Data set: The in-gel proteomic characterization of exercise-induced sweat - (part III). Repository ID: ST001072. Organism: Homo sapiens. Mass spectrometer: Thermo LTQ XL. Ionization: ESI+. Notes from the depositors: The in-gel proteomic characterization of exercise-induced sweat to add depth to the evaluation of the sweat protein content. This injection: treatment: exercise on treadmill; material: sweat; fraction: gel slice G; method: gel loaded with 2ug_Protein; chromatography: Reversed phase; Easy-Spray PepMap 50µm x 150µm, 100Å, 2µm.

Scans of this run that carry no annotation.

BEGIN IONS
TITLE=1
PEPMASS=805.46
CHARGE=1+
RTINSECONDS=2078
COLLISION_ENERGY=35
560.36 999
788.48 746
787.48 701
447.27 678
659.33 606
532.32 415
631.46 237
786.48 169
545.45 121
261.13 113
704.62 72
777.29 67
677.74 66
546.41 66
359.42 57
399.25 56
781.88 53
691.67 51
658.68 51
790.86 50
783.93 49
760.79 48
300.05 44
774.53 44
530.55 43
429.31 41
446.56 41
402.11 40
END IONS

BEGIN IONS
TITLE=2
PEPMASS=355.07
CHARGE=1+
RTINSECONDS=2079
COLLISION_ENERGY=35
267.05 999
284.87 166
336.97 83
339.17 42
338.22 22
END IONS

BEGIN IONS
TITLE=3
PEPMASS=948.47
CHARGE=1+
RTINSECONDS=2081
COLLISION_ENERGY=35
599.19 999
712.40 863
783.32 848
670.28 798
801.40 710
730.36 689
468.15 562
930.49 449
539.25 371
702.31 152
912.37 151
631.30 147
929.48 138
746.43 116
669.65 114
684.24 111
617.27 107
601.32 99
397.05 94
711.66 91
688.40 89
685.35 87
633.51 86
925.92 81
486.23 79
641.95 78
799.21 69
498.15 67
END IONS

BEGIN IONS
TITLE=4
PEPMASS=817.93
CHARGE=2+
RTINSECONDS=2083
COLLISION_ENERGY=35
1077.73 999
799.47 404
1192.79 392
681.55 369
800.33 302
881.53 263
1321.90 217
780.52 182
552.57 175
558.45 152
754.43 112
710.85 90
954.59 85
1420.78 85
801.41 83
936.60 82
980.39 76
704.08 74
782.26 67
540.36 60
736.43 56
798.85 56
777.51 55
808.61 52
745.38 51
797.20 50
759.60 50
344.26 50
END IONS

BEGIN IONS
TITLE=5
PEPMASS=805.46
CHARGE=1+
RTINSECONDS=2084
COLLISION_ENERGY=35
560.30 999
788.54 936
447.24 810
787.56 700
659.56 589
532.41 370
631.33 266
786.72 254
545.40 199
261.16 114
769.41 109
658.86 104
546.38 94
783.37 92
792.69 85
557.42 81
777.40 78
758.91 69
300.08 69
473.36 69
677.48 68
789.58 66
690.82 65
770.57 60
784.45 55
542.39 53
491.07 52
530.41 49
END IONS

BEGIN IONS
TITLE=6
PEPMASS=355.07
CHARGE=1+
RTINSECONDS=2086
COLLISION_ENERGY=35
267.01 999
284.94 173
337.09 61
339.18 40
336.31 22
END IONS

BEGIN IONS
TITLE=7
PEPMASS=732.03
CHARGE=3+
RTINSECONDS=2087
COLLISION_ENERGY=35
714.16 999
710.09 823
701.12 657
792.46 378
713.40 363
663.42 323
709.34 276
722.80 268
878.65 258
695.97 249
702.20 243
1074.74 235
905.54 230
1034.68 227
625.40 194
896.37 180
1016.26 179
766.34 178
546.98 166
716.65 159
767.08 156
1024.43 152
715.42 151
989.13 137
561.06 131
677.46 131
687.68 125
516.43 125
END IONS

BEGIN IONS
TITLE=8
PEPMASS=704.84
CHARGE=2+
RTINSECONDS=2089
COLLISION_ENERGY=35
748.48 999
849.55 908
548.38 679
1035.64 573
661.37 551
687.01 533
1164.76 522
420.29 404
573.95 208
643.18 192
861.50 186
843.30 168
560.33 160
989.68 147
730.35 141
565.03 124
374.15 121
695.75 116
532.36 110
971.45 109
306.15 103
244.91 95
582.94 89
1146.66 84
1103.69 81
217.21 81
1017.62 77
631.27 76
END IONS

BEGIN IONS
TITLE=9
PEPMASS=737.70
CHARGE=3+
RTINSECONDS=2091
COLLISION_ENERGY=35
905.34 999
1033.40 925
896.64 740
710.93 636
403.25 604
726.56 594
663.48 578
997.66 544
1024.58 524
962.26 489
989.14 410
766.33 405
791.54 395
878.61 372
774.94 361
1120.75 359
840.20 340
560.81 336
1091.52 324
516.36 317
991.59 317
546.60 289
589.60 270
767.15 268
849.10 257
1074.56 253
920.64 250
848.46 247
END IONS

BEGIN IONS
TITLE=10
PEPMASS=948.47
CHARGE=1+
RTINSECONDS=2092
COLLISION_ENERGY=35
599.14 999
712.31 762
730.29 708
783.42 692
801.47 655
670.26 634
930.32 553
468.11 436
539.15 234
925.89 156
916.81 146
929.54 141
631.29 135
702.30 120
746.42 119
617.11 116
669.64 115
688.30 101
684.19 94
917.68 87
601.31 83
613.33 81
926.86 79
912.50 78
931.30 76
498.11 74
486.31 72
875.27 71
END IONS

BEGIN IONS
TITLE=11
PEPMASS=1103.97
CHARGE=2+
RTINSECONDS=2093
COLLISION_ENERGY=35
1443.75 999
1296.70 654
1086.70 619
1182.64 467
1063.40 465
1085.67 429
1444.77 429
1072.25 421
711.45 407
1010.52 356
824.56 341
939.55 311
988.33 289
647.57 280
1557.78 211
1672.07 193
746.29 181
624.57 171
1556.77 162
1297.64 160
1183.73 150
1164.43 149
1478.69 149
646.54 148
764.46 147
1479.71 143
1025.51 142
1480.94 142
END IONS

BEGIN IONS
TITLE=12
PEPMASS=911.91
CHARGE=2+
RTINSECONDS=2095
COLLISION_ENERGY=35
805.48 999
893.88 551
1000.49 488
447.34 421
889.38 405
894.73 377
887.41 356
806.50 333
690.46 281
787.46 274
880.76 269
1031.71 240
1358.55 181
1018.46 180
774.32 154
1001.50 152
788.58 128
871.78 127
1032.73 121
1359.57 114
872.64 112
1376.71 112
888.35 110
880.12 95
798.47 95
633.44 95
890.18 93
691.55 73
END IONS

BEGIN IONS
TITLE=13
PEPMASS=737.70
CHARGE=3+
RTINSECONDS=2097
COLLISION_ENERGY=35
1033.42 999
905.22 994
711.14 784
726.43 739
997.83 636
403.35 618
663.47 585
896.49 570
848.77 544
766.43 480
962.30 475
791.44 429
560.97 427
1024.53 421
878.54 397
774.87 363
991.58 352
839.97 334
516.35 332
988.93 327
702.28 311
1120.68 302
1091.62 268
546.66 257
646.63 237
664.48 209
1025.22 204
1074.55 195
END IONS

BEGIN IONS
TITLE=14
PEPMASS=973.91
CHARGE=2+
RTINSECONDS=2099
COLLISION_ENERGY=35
777.51 999
690.43 475
1152.51 369
956.27 289
890.60 274
1170.40 237
1482.57 189
1239.49 175
447.36 157
1003.64 138
633.48 137
1039.45 125
1257.54 121
1500.61 118
906.69 108
955.59 105
926.41 103
1057.36 73
1296.54 58
951.09 56
1221.56 55
1314.61 53
759.46 48
1021.55 47
942.85 46
1099.52 45
1081.44 44
1038.71 36
END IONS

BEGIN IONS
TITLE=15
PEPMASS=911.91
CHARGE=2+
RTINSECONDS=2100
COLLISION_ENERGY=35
889.12 999
880.15 962
893.20 942
894.10 599
805.51 556
1000.38 332
857.94 275
887.57 251
447.34 217
787.51 193
866.94 180
901.97 167
896.27 158
1031.66 157
890.10 145
871.65 145
690.52 140
881.01 138
1018.40 136
870.85 123
1545.71 117
897.19 116
774.22 107
886.67 106
867.72 101
1358.57 97
895.42 95
873.96 95
END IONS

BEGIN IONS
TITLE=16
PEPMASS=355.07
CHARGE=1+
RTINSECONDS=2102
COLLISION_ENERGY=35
266.99 999
285.06 153
337.16 56
339.18 50
336.45 32
284.37 22
338.17 21
END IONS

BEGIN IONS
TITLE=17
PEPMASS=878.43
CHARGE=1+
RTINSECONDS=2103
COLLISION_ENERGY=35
861.49 999
860.54 872
850.55 575
765.63 358
859.62 282
843.52 211
833.51 157
761.47 143
763.70 136
842.39 133
765.01 129
779.35 117
868.89 100
692.50 99
664.33 96
551.30 90
650.41 73
741.50 71
579.27 68
832.55 67
834.45 67
651.35 66
746.59 65
749.42 61
792.16 58
762.58 57
774.33 56
647.57 53
END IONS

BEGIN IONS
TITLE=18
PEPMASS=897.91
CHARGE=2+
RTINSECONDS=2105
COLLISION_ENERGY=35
777.50 999
1000.42 426
690.51 412
880.26 276
447.31 202
1018.47 178
1330.60 167
1087.48 138
633.44 128
1003.70 113
1348.62 113
774.34 88
872.54 74
1105.43 72
869.47 66
982.57 54
759.58 52
1144.59 51
887.53 49
1069.45 48
871.21 43
873.58 42
1162.49 40
778.48 37
990.50 37
890.65 35
884.00 33
1567.72 32
END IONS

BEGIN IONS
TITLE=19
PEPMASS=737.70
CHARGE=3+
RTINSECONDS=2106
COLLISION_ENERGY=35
711.17 999
905.00 866
1033.72 758
403.39 685
663.43 674
791.52 658
726.64 633
1033.03 619
896.37 584
560.94 581
878.64 574
840.03 547
766.41 530
997.64 509
905.73 492
1120.68 475
1024.44 464
848.77 457
988.89 428
897.15 403
725.88 403
998.28 381
516.47 373
991.61 370
589.56 369
774.86 364
702.36 317
1074.53 315
END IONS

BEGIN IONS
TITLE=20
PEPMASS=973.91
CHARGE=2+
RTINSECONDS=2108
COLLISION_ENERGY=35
777.52 999
690.48 485
955.86 376
1152.49 309
890.64 228
956.64 171
1170.62 168
1239.57 165
447.40 157
1482.49 146
1500.76 146
1257.56 145
633.37 134
1039.42 132
951.08 119
778.57 109
1003.54 107
951.69 99
942.30 87
926.32 83
759.40 79
954.79 69
1057.43 68
1296.37 67
946.56 64
947.46 57
906.22 57
1221.57 55
END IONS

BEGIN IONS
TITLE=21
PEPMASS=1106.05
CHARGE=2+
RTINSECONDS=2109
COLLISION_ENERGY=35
1088.75 999
1087.58 754
1091.66 619
1547.89 452
1333.78 420
878.53 406
1432.84 382
956.88 364
1069.39 338
991.60 301
1220.72 301
1092.73 298
1548.88 280
1334.83 272
779.44 272
1433.78 254
1073.74 245
664.48 224
1299.82 181
1034.90 168
1221.77 167
1298.89 162
1774.94 153
1660.96 153
1809.99 150
1070.49 144
1074.58 134
1064.73 133
END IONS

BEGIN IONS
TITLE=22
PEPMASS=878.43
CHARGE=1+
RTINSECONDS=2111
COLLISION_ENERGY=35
860.42 999
861.45 908
850.43 588
765.44 406
843.57 188
859.34 175
833.51 159
868.86 127
842.49 121
551.31 107
761.45 103
764.73 84
763.60 82
779.39 78
664.36 75
650.50 68
480.32 67
749.52 62
692.60 62
579.34 61
748.65 60
747.34 55
737.56 54
774.47 54
832.47 52
789.47 51
647.59 49
438.42 43
END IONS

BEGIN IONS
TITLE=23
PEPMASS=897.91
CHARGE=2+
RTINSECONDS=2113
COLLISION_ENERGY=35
777.45 999
1000.47 414
690.47 385
880.24 243
447.37 217
1018.46 162
1330.60 155
1348.60 128
1003.68 127
1087.53 122
633.42 120
869.35 74
774.39 73
1105.57 66
872.64 60
1144.58 56
759.54 55
887.49 53
982.52 50
1069.51 44
884.02 37
1162.49 33
870.81 32
824.29 31
1567.89 30
873.67 28
816.37 28
778.46 27
END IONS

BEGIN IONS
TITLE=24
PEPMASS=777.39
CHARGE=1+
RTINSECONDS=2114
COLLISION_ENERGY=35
759.53 999
760.49 709
633.39 319
447.28 251
742.40 200
741.45 165
586.35 134
715.49 126
747.44 97
733.54 90
390.31 89
585.34 87
276.31 86
716.55 84
603.28 78
758.46 75
690.49 71
724.58 70
698.37 63
630.62 52
568.33 51
732.67 43
567.35 40
373.32 39
642.44 35
731.46 30
540.28 29
615.40 28
END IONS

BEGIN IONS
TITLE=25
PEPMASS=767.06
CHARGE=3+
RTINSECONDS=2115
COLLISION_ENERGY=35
1077.36 999
1068.49 394
755.56 307
977.58 219
1069.18 150
1059.86 138
749.59 106
596.60 104
653.58 102
605.64 99
1011.95 90
652.88 79
1020.57 76
1090.72 65
719.66 64
978.67 61
862.66 60
746.89 56
748.63 55
711.21 52
1021.26 49
587.69 45
740.15 45
661.91 44
644.15 41
1063.64 40
964.36 40
633.45 40
END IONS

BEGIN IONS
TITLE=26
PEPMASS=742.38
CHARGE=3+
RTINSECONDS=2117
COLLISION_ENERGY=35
711.20 999
731.10 857
677.55 794
805.60 598
724.28 569
997.93 559
417.30 556
905.27 550
530.42 533
848.79 529
766.46 518
1033.60 494
725.45 470
560.93 459
702.20 410
1032.92 395
991.53 382
896.42 330
1120.59 315
1024.85 314
839.91 309
774.88 298
878.51 288
767.12 263
840.66 263
1088.59 223
1105.72 220
674.47 213
END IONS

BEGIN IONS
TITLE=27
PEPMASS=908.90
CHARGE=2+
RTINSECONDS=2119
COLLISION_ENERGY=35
890.63 999
887.31 614
891.71 486
878.06 365
894.92 333
900.39 321
878.78 256
889.97 248
886.29 227
799.40 199
865.22 189
893.85 182
885.33 156
872.27 155
835.83 134
1542.68 129
869.70 127
873.34 125
899.48 124
855.82 114
831.16 111
795.67 107
862.29 94
880.54 92
760.24 88
1614.78 83
777.31 83
1660.81 81
END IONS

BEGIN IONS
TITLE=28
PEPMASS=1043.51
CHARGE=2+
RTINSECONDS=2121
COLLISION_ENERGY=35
1193.57 999
893.48 978
875.56 414
1175.55 365
1026.27 320
1176.62 268
1025.57 212
876.53 178
1680.80 109
1007.49 94
1094.45 81
992.58 79
974.56 78
894.58 76
1061.48 65
1194.63 62
1192.92 58
928.43 54
1880.88 53
997.93 47
1158.60 45
1663.85 41
1581.69 38
1077.54 37
990.45 36
802.47 35
989.29 35
840.99 34
END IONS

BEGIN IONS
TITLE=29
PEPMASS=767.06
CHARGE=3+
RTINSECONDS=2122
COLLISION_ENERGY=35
1077.28 999
1068.84 359
755.28 306
977.57 213
1068.07 205
653.04 157
749.08 152
746.14 149
749.72 134
1020.73 101
748.06 101
757.72 98
719.72 94
1011.97 92
890.78 89
756.09 74
644.11 73
1059.51 73
638.61 70
750.37 67
587.68 64
1090.45 61
744.74 60
639.52 58
703.77 58
1060.23 58
978.69 55
862.67 54
END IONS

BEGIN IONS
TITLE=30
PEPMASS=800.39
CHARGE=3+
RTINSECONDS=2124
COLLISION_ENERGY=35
979.80 999
951.30 277
1029.33 204
743.97 169
738.05 165
1079.90 147
1115.06 145
1115.74 127
1106.38 56
424.17 55
773.37 45
788.70 39
846.25 33
481.30 29
720.26 27
442.21 26
686.71 23
END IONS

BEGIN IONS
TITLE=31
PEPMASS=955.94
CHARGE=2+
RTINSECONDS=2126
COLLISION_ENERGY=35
777.48 999
690.44 454
1116.51 336
938.63 292
1450.85 289
1134.50 283
890.65 266
1464.62 236
1163.67 223
447.35 208
778.47 206
1003.64 191
1203.51 169
1221.52 161
1292.70 158
937.83 156
1446.65 143
633.56 135
1451.97 130
1521.75 129
1465.71 113
891.63 113
1432.72 104
1164.71 102
1522.81 101
1135.60 100
691.62 99
730.42 98
END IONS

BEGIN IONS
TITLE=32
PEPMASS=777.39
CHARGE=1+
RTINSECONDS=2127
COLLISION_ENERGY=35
759.53 999
760.45 743
633.45 345
447.34 293
742.51 207
758.85 167
586.41 141
741.59 138
733.62 131
715.49 129
747.39 115
276.29 111
585.41 109
390.28 108
714.34 97
690.39 79
698.42 77
716.52 75
603.41 60
630.43 57
724.40 56
567.42 56
568.30 54
550.25 53
388.33 50
373.32 47
732.53 47
616.45 42
END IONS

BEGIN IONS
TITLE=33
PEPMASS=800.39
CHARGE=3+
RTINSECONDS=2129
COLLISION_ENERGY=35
979.81 999
951.30 271
1115.42 247
1029.34 209
743.99 162
737.95 157
1079.53 71
1106.41 66
1080.16 57
424.24 56
788.72 35
773.37 29
442.17 27
686.63 26
481.35 26
846.19 25
720.32 21
END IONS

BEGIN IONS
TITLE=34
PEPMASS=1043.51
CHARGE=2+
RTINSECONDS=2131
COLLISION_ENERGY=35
1193.61 999
893.57 896
875.52 433
1175.58 398
1026.40 388
1176.63 242
1025.57 230
876.49 135
992.55 73
1680.96 72
1094.60 72
1061.43 65
894.61 64
1194.70 63
1007.64 59
802.57 53
931.94 48
1880.84 48
928.72 47
1158.71 46
1495.93 41
997.77 41
990.47 38
989.20 37
1062.54 36
822.31 35
974.69 34
1021.32 33
END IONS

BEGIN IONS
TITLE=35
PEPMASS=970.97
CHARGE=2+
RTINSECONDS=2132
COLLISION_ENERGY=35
896.27 999
905.02 810
878.52 779
1120.63 705
953.71 475
848.58 454
1063.47 437
839.75 430
952.63 307
1548.87 272
950.46 262
991.52 252
653.30 249
821.45 234
1420.78 206
890.97 190
779.60 149
664.42 141
841.61 118
939.09 117
1291.82 108
1081.07 107
1162.55 106
775.09 100
823.56 97
951.99 94
689.56 93
783.36 93
END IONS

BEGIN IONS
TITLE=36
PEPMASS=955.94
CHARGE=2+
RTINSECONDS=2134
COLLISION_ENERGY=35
777.54 999
690.46 445
890.51 324
1116.60 319
938.66 302
1163.69 282
1450.85 272
1134.52 270
778.58 241
447.39 232
1003.57 231
1464.68 187
937.98 182
1292.72 168
1451.95 154
1203.60 150
633.50 148
1521.83 144
1221.44 133
1117.58 122
891.58 121
1446.76 109
1465.66 104
1447.75 103
1135.61 97
691.50 96
730.32 95
1021.48 85
END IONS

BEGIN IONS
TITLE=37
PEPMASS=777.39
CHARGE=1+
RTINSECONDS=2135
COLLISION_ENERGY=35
759.49 999
760.46 672
633.46 309
447.38 240
742.47 181
741.35 176
715.53 128
758.46 121
733.50 118
586.41 115
276.24 101
716.49 93
747.41 83
603.33 80
390.31 75
690.48 67
630.42 67
568.37 67
585.25 66
731.36 60
728.13 60
724.41 54
615.33 51
698.50 43
373.37 41
714.80 40
756.02 39
558.43 37
END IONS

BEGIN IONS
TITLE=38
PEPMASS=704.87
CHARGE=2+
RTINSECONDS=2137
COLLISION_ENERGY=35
781.50 999
944.55 921
668.39 820
1045.72 556
1158.70 338
686.86 308
610.13 260
505.41 242
723.37 213
695.85 212
570.84 172
447.15 171
404.42 158
465.28 149
628.37 139
592.38 134
741.41 120
1045.02 112
1157.56 112
886.47 100
560.27 86
346.17 84
1175.53 77
579.84 73
987.48 70
969.46 66
614.62 60
1245.83 59
END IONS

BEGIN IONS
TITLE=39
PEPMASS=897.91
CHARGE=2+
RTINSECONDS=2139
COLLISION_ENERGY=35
777.55 999
1000.54 414
690.47 382
880.31 332
778.59 280
447.32 229
1018.44 185
1330.59 140
633.42 124
1001.59 122
1087.50 120
1003.70 106
691.44 102
1348.64 99
774.36 79
872.60 73
1105.56 72
887.45 68
869.36 64
871.37 58
759.48 57
1144.55 56
1331.68 56
873.66 51
1019.50 50
982.53 49
890.66 49
1349.69 47
END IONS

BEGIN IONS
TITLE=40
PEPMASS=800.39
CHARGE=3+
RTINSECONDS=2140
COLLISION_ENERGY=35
979.81 999
951.30 298
1115.39 270
1029.37 215
738.06 161
1079.89 160
743.91 158
788.61 69
1106.45 62
424.29 50
782.16 45
720.22 38
773.33 38
846.20 35
780.32 33
481.27 31
442.13 29
721.29 28
783.40 25
687.14 21
753.12 20
END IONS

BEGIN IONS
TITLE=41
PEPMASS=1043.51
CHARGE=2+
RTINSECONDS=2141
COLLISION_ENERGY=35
893.55 999
875.48 984
1025.61 801
1175.52 786
1193.63 726
1024.76 654
1176.50 473
1026.39 331
1007.59 313
885.60 301
1012.60 250
1201.63 211
1140.10 204
1006.90 193
990.38 181
928.60 177
997.70 171
1061.62 170
749.73 166
999.25 166
1315.03 165
1680.98 164
994.05 157
880.09 152
989.37 152
1311.97 150
1015.87 147
1020.76 146
END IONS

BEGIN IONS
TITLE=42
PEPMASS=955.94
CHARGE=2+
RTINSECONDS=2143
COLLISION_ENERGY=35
777.48 999
690.47 483
938.40 445
1116.50 361
1134.51 298
1450.78 290
778.52 269
890.67 260
1003.59 242
1163.75 240
447.37 240
1203.51 190
1451.95 179
1521.80 175
1464.74 170
1117.57 161
633.41 158
1446.59 134
730.22 115
937.64 109
1522.95 108
1135.54 106
891.58 103
1221.65 100
691.47 98
1096.45 93
1292.68 91
939.15 78
END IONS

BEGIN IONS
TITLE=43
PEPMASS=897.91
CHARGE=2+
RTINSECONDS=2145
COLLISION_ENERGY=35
777.48 999
1000.46 455
690.46 386
880.30 324
778.53 261
447.37 235
1018.47 168
1001.61 135
1330.58 130
633.48 122
1087.49 116
1003.73 113
1348.68 112
691.48 98
1105.50 86
774.40 82
872.55 78
869.35 74
1331.68 66
887.46 63
982.49 61
1144.56 60
881.22 59
1349.69 52
1019.46 52
890.62 51
873.64 50
759.54 49
END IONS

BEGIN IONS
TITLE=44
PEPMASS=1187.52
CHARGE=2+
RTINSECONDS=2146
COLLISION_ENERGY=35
834.50 999
1356.74 545
1443.66 477
1163.52 456
1146.43 442
1164.53 428
1145.38 408
1540.65 280
933.57 278
664.42 261
1572.90 259
1788.91 256
763.40 226
913.45 209
1522.63 192
835.50 151
1444.80 150
1000.48 140
1128.45 136
982.43 133
1523.61 129
1710.75 128
1169.54 128
1789.92 121
1904.23 117
1541.80 115
549.40 109
568.28 108
END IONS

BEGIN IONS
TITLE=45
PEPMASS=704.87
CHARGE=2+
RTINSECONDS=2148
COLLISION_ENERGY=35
944.54 999
781.57 961
668.41 824
1045.61 655
687.14 494
1158.78 310
695.93 297
748.48 249
505.41 244
723.31 226
610.33 223
686.24 223
404.33 193
849.51 193
447.09 176
628.33 160
1035.72 149
465.15 146
420.33 130
548.42 123
615.14 118
1164.71 107
661.51 104
741.39 104
614.47 103
592.30 103
886.52 103
1157.59 98
END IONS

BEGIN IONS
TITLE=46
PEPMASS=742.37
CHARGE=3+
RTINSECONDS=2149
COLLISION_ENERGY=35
677.46 999
711.18 944
731.20 866
724.35 799
714.55 680
417.26 680
766.78 674
1033.48 672
878.67 659
805.54 637
905.11 589
725.34 552
775.17 490
840.02 461
720.26 456
896.29 449
530.36 433
560.86 416
991.74 411
721.06 383
1024.56 376
848.49 365
1120.77 360
849.24 328
710.51 316
962.35 302
699.33 297
997.55 289
END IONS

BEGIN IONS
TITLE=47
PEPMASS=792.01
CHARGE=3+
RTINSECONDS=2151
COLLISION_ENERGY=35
774.41 999
1181.53 277
597.45 263
773.49 261
1114.70 255
763.62 204
775.51 195
834.52 193
770.89 169
856.06 165
1193.81 156
664.44 152
691.10 119
756.68 95
1034.51 91
1000.59 87
1182.52 87
1194.76 67
806.37 65
778.11 64
549.41 60
762.97 60
1164.53 57
764.63 53
755.90 53
1441.71 53
1163.53 47
721.43 45
END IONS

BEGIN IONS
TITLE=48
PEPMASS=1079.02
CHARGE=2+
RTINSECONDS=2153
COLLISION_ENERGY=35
1193.54 999
964.54 723
1175.59 188
1061.55 141
1680.83 125
1176.61 104
1041.57 79
946.54 70
1063.60 59
1880.87 47
1264.71 43
989.04 41
1150.55 37
1007.43 37
1662.86 35
947.54 35
998.03 33
1581.73 30
1032.56 30
893.47 26
1094.48 25
1060.67 23
931.94 20
END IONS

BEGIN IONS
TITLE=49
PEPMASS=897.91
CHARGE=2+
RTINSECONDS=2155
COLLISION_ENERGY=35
777.52 999
1000.48 416
690.50 335
880.19 271
447.30 179
1018.50 163
1330.64 134
1087.49 121
633.46 111
1348.59 110
1003.70 108
1105.48 67
872.56 66
982.43 59
887.37 58
774.55 58
1144.52 52
869.47 52
1069.45 44
759.49 44
871.36 40
773.78 37
990.47 35
689.89 33
875.11 31
884.00 30
784.53 29
1162.52 27
END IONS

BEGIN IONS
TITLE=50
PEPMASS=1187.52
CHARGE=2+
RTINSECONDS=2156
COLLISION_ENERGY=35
834.50 999
1356.72 667
1163.49 541
1164.51 523
1443.73 456
1146.49 450
1145.48 403
1572.73 371
1540.67 345
664.36 328
1788.85 325
933.58 268
763.65 221
1444.81 206
1169.59 197
1789.85 197
835.59 196
1357.70 185
1573.88 156
913.41 153
895.34 151
1522.52 151
1903.87 139
982.47 137
1128.54 135
1066.48 134
1710.73 126
914.46 124
END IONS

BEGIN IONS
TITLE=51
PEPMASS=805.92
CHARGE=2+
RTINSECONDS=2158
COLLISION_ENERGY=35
1038.66 999
1198.67 891
787.51 640
788.48 620
560.23 538
1254.52 470
447.23 406
357.35 374
659.44 320
599.88 309
532.36 274
1123.39 263
1236.68 237
789.57 220
545.38 165
470.41 155
561.29 125
1141.56 106
631.40 105
793.70 98
1024.28 95
660.51 83
573.21 81
555.30 75
546.35 70
261.14 66
791.49 65
448.16 62
END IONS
